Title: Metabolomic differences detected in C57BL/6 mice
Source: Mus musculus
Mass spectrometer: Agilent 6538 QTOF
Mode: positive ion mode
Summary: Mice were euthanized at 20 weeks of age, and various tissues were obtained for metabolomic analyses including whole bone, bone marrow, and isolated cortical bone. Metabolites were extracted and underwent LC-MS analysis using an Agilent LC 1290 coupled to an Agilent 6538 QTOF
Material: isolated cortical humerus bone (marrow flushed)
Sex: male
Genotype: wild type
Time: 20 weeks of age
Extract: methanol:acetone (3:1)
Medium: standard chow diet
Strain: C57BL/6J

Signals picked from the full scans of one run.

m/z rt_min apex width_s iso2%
742.562 6.18 3.3e3 14 -
740.545 6.18 2.1e3 7 -
572.292 6.18 2.1e3 22 -
464.345 6.18 1.9e3 11 -
158.070 6.18 1.6e3 18 -
593.263 6.18 1.3e3 16 -
863.547 6.18 1.3e3 5 -
728.509 6.20 5.0e3 8 -
611.314 6.20 2.2e3 7 -
242.039 6.20 1.5e3 8 -
239.234 6.20 1.4e3 12 -
839.550 6.22 2.8e3 5 -
854.546 6.22 2.1e3 5 -
109.081 6.22 1.3e3 10 -
256.127 6.25 4.0e3 8 -
774.553 6.25 3.7e3 8 -
196.860 6.25 1.3e3 25 -
326.725 6.25 1.3e3 16 -
384.687 6.25 1.2e3 12 -
592.256 6.27 3.1e3 22 -
153.116 6.27 1.9e3 44 -
214.003 6.27 1.7e3 25 -
527.312 6.29 6.0e3 19 -
548.288 6.29 3.7e3 19 -
1053.590 6.29 2.4e3 7 -
158.066 6.29 1.7e3 16 -
880.559 6.29 1.7e3 11 -
882.570 6.29 1.4e3 7 -
258.812 6.29 1.4e3 29 -
208.815 6.29 1.3e3 12 -
549.828 6.31 5.5e3 7 -
790.547 6.31 4.4e3 11 -
450.282 6.31 3.9e3 14 -
855.568 6.31 3.2e3 7 -
524.289 6.31 2.7e3 18 -
899.554 6.31 2.7e3 8 62
256.818 6.31 2.1e3 29 -
568.264 6.31 2.1e3 8 -
305.148 6.31 1.9e3 15 -
809.581 6.31 1.9e3 10 -
523.270 6.31 1.6e3 19 -
878.549 6.31 1.4e3 19 -
240.241 6.31 1.3e3 25 -
853.571 6.34 6.2e3 7 -
852.533 6.34 3.6e3 16 -
427.788 6.34 3.2e3 7 -
104.951 6.34 2.6e3 33 -
875.547 6.34 2.2e3 12 -
567.269 6.34 1.5e3 8 -
440.294 6.34 1.3e3 14 -
139.104 6.36 7.2e3 42 -
141.933 6.36 3.1e3 29 -
454.283 6.36 1.4e3 10 -
851.555 6.38 2.4e3 10 -
182.958 6.38 1.8e3 49 -
341.299 6.38 1.6e3 30 -
198.855 6.38 1.5e3 19 -
522.276 6.38 1.4e3 22 -
444.258 6.38 1.4e3 8 -
549.290 6.40 1.5e3 12 -
225.985 6.40 1.3e3 23 -
112.046 6.40 1.2e3 12 -
164.925 6.43 1.5e3 31 -
337.883 6.45 2.4e3 15 -
666.426 6.45 2.3e3 7 -
885.524 6.45 1.3e3 18 -
186.100 6.47 6.6e3 11 -
545.279 6.47 3.0e3 10 -
665.260 6.47 1.6e3 11 -
172.130 6.47 1.4e3 23 -
284.009 6.47 1.3e3 15 -
230.092 6.49 4.9e3 11 -
217.097 6.49 4.8e3 109 -
650.426 6.49 4.0e3 5 -
603.284 6.49 3.6e3 16 -
672.410 6.49 1.6e3 10 -
116.970 6.49 1.6e3 25 -
638.393 6.49 1.4e3 5 -
281.921 6.49 1.4e3 25 -
205.063 6.49 1.3e3 27 -
557.825 6.52 8.5e3 8 -
568.289 6.52 7.3e3 8 -
643.279 6.52 3.9e3 22 -
571.843 6.52 2.5e3 7 -
589.280 6.52 2.3e3 7 -
645.292 6.52 1.8e3 16 -
828.542 6.52 1.4e3 16 -
644.276 6.52 1.4e3 19 -
111.940 6.54 8.7e3 128 -
116.102 6.54 2.7e3 23 -
146.014 6.54 2.5e3 18 -
408.292 6.54 1.8e3 12 -
279.927 6.54 1.8e3 18 -
621.295 6.54 1.5e3 20 -
233.029 6.54 1.4e3 8 -
210.013 6.56 9.1e3 22 -
435.302 6.56 2.1e3 10 -
398.332 6.56 2.0e3 10 -
188.031 6.56 1.9e3 12 -
433.794 6.56 1.8e3 5 -
513.759 6.56 1.4e3 11 -
149.021 6.59 4.3e3 25 -
835.654 6.59 3.4e3 7 -
120.078 6.59 3.4e3 102 -
334.115 6.59 3.1e3 11 -
312.132 6.59 2.9e3 12 -
268.143 6.59 2.6e3 7 -
298.118 6.59 2.5e3 10 -
195.053 6.59 2.1e3 10 -
433.294 6.59 2.0e3 7 -
209.072 6.59 1.6e3 11 -
133.072 6.59 1.4e3 27 -
830.545 6.59 1.3e3 11 -
811.661 6.61 8.5e3 8 -
366.137 6.61 6.7e3 8 -
107.965 6.61 5.7e3 44 -
344.158 6.61 5.6e3 8 -
787.655 6.61 2.3e3 7 -
300.169 6.61 2.0e3 8 -
134.928 6.61 1.8e3 16 -
833.635 6.61 1.7e3 10 -
277.923 6.61 1.4e3 16 -
104.954 6.63 2.3e3 52 -
676.411 6.63 2.1e3 7 -
240.127 6.63 1.7e3 20 -
264.109 6.63 1.4e3 18 -
358.136 6.65 8.4e3 11 -
137.962 6.65 7.6e3 163 -
380.117 6.65 6.7e3 11 -
203.145 6.65 3.4e3 27 -
623.308 6.65 3.1e3 22 -
567.791 6.65 2.6e3 12 -
129.929 6.65 2.5e3 45 -
731.591 6.65 2.5e3 7 -
185.095 6.65 1.8e3 26 -
340.034 6.65 1.8e3 11 -
314.150 6.68 3.0e3 11 -
324.072 6.68 2.5e3 10 -
646.397 6.68 2.1e3 14 -
378.011 6.68 1.4e3 7 -
310.095 6.68 1.3e3 14 -
208.815 6.68 1.3e3 22 -
205.038 6.68 1.2e3 10 -
221.030 6.70 7.3e3 11 -
343.281 6.70 4.5e3 5 -
309.104 6.70 4.1e3 10 -
701.551 6.70 3.3e3 7 -
370.241 6.70 2.9e3 8 -
376.012 6.70 2.1e3 7 -
264.267 6.70 2.0e3 7 -
234.060 6.70 1.6e3 18 -
400.758 6.70 1.5e3 7 -
246.857 6.70 1.4e3 26 -
174.952 6.70 1.4e3 45 -
725.546 6.72 8.2e3 7 -
590.302 6.72 5.8e3 4 -
396.204 6.72 2.7e3 4 -
395.872 6.72 2.1e3 10 -
611.297 6.72 2.1e3 8 -
608.386 6.74 4.4e3 7 -
331.996 6.74 3.6e3 22 -
200.083 6.74 3.1e3 7 -
232.106 6.74 1.9e3 8 -
220.064 6.74 1.7e3 8 -
213.861 6.74 1.7e3 76 -
159.965 6.74 1.6e3 27 -
567.799 6.74 1.6e3 10 -
630.361 6.74 1.5e3 10 -
118.120 6.77 4.3e3 180 -
594.365 6.77 4.0e3 7 -
298.076 6.77 2.5e3 11 -
202.096 6.77 1.6e3 14 -
322.040 6.77 1.4e3 16 -
123.962 6.79 3.4e3 12 -
333.995 6.79 2.1e3 19 -
256.066 6.79 2.0e3 16 -
172.952 6.79 1.9e3 69 -
300.054 6.79 1.7e3 18 -
636.374 6.79 1.6e3 11 -
191.033 6.79 1.4e3 12 -
581.354 6.81 3.4e3 7 -
289.119 6.81 1.4e3 23 -
589.305 6.84 6.6e3 12 -
240.241 6.84 2.0e3 14 -
160.947 6.84 2.0e3 11 -
451.160 6.86 1.8e3 7 -
101.962 6.88 7.2e3 46 -
502.323 6.88 2.7e3 7 -
338.107 6.88 1.6e3 18 -
531.240 6.90 4.0e3 8 -
313.627 6.90 3.7e3 7 -
275.038 6.90 2.5e3 12 -
718.183 6.90 2.4e3 10 -
357.577 6.90 2.2e3 8 -
340.124 6.90 2.2e3 10 -
680.215 6.90 1.5e3 14 -
733.248 6.90 1.3e3 8 -
189.134 6.90 1.3e3 14 -
601.850 6.93 8.3e3 7 -
595.790 6.93 7.9e3 7 -
